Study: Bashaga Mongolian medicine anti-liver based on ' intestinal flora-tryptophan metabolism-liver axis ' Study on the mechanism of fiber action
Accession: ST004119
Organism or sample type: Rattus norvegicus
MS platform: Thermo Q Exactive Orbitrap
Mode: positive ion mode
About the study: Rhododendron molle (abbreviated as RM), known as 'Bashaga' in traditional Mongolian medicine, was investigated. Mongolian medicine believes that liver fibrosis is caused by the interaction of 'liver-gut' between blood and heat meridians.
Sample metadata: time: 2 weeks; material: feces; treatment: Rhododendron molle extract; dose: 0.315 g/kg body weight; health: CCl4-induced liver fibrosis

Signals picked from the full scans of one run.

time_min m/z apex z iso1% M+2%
12.29 576.4967 2.0e5 - - -
12.29 721.5053 1.9e5 - - -
12.33 425.3774 2.1e6 1 39 -
12.33 415.3569 1.6e6 - - -
12.33 401.3412 1.2e6 1 36 -
12.33 383.3671 5.8e5 1 36 -
12.33 479.2360 2.3e5 - - -
12.33 600.4156 2.2e5 - - -
12.36 200.2277 1.7e6 - - -
12.36 256.2634 1.6e6 1 17 -
12.36 203.1795 2.6e5 - - -
12.36 145.9855 2.5e5 - - -
12.36 812.8269 2.4e5 - - -
12.36 142.9836 2.3e5 - - -
12.36 175.9544 1.9e5 - - -
12.36 147.1169 1.7e5 - - -
12.40 399.3254 7.9e5 - - -
12.40 189.1639 4.7e5 - - -
12.40 177.1637 4.6e5 - - -
12.40 325.2888 3.2e5 - - -
12.40 625.4798 3.0e5 - - -
12.40 229.1948 2.8e5 - - -
12.40 855.3699 2.6e5 - - -
12.40 283.2419 2.5e5 - - -
12.40 461.2354 2.3e5 - - -
12.40 429.2818 1.9e5 - - -
12.40 709.5207 1.9e5 - - -
12.40 434.2150 1.7e5 - - -
12.40 103.9558 1.7e5 - - -
12.44 393.3513 1.4e6 - - -
12.44 411.3254 1.4e6 - - -
12.44 555.4041 8.6e5 1 31 -
12.44 407.3313 7.7e5 - - -
12.44 145.0496 6.6e5 - - -
12.44 626.4830 2.3e5 - - -
12.47 423.3231 1.2e6 1 34 -
12.51 603.3644 3.9e5 - - -
12.51 667.5377 2.8e5 - - -
12.51 717.5528 1.7e5 - - -
12.54 605.4206 8.7e5 1 48 -
12.54 140.9957 8.2e5 - - -
12.54 112.5200 6.7e5 - - -
12.54 441.3727 6.6e5 - - -
12.54 163.9904 4.8e5 - - -
12.54 232.9796 3.8e5 - - -
12.54 587.4089 3.7e5 - - -
12.54 142.9912 3.4e5 - - -
12.54 826.3500 2.8e5 - - -
12.54 165.9909 2.7e5 - - -
12.54 188.9786 2.6e5 - - -
12.54 185.9889 2.6e5 - - -
12.54 108.5180 2.5e5 - - -
12.54 145.9806 2.4e5 - - -
12.54 100.9570 2.2e5 - - -
12.54 179.0637 2.1e5 - - -
12.58 360.3259 1.3e6 - - -
12.58 133.0330 2.5e5 - - -
12.58 187.1265 2.2e5 - - -
12.58 813.3269 1.7e5 - - -
12.61 425.3046 2.2e6 1 31 -
12.61 640.4565 9.4e5 - - -
12.61 515.8650 2.7e5 - - -
12.61 384.3470 1.9e5 - - -
12.61 208.0207 1.7e5 - - -
12.65 481.3651 8.1e5 - - -
12.65 538.3875 5.0e5 - - -
12.65 439.3188 4.2e5 - - -
12.65 392.3841 3.2e5 - - -
12.65 140.9852 2.5e5 - - -
12.65 181.9494 2.0e5 - - -
12.65 512.5035 1.7e5 - - -
12.69 628.1941 1.3e6 1 60 -
12.69 607.2912 6.5e5 - - -
12.69 449.3383 3.4e5 - - -
12.69 228.0074 3.3e5 - - -
12.69 600.4145 3.2e5 - - -
12.69 244.9977 2.6e5 - - -
12.69 628.4631 2.5e5 - - -
12.69 143.9589 2.4e5 - - -
12.72 579.4594 5.1e5 - - -
12.72 397.3467 3.9e5 - - -
12.72 611.1844 3.7e5 - - -
12.72 398.3625 3.5e5 - - -
12.72 428.4100 2.6e5 - - -
12.76 536.1651 1.9e6 1 38 -
12.76 369.3512 4.6e5 - - -
12.76 175.1483 4.0e5 - - -
12.76 577.3192 2.3e5 - - -
12.76 539.1638 2.1e5 - - -
12.76 661.4062 2.0e5 - - -
12.76 514.3219 1.8e5 - - -
12.79 385.3462 1.6e6 - - -
12.79 425.3393 1.4e6 1 34 -
12.79 413.3775 1.1e6 - - -
12.79 395.3665 2.6e5 - - -
12.79 218.1385 1.7e5 - - -
12.83 423.3617 1.7e6 - - -
12.83 112.5199 6.0e5 - - -
12.87 556.5295 1.6e6 1 35 -
12.87 578.5110 8.9e5 - - -
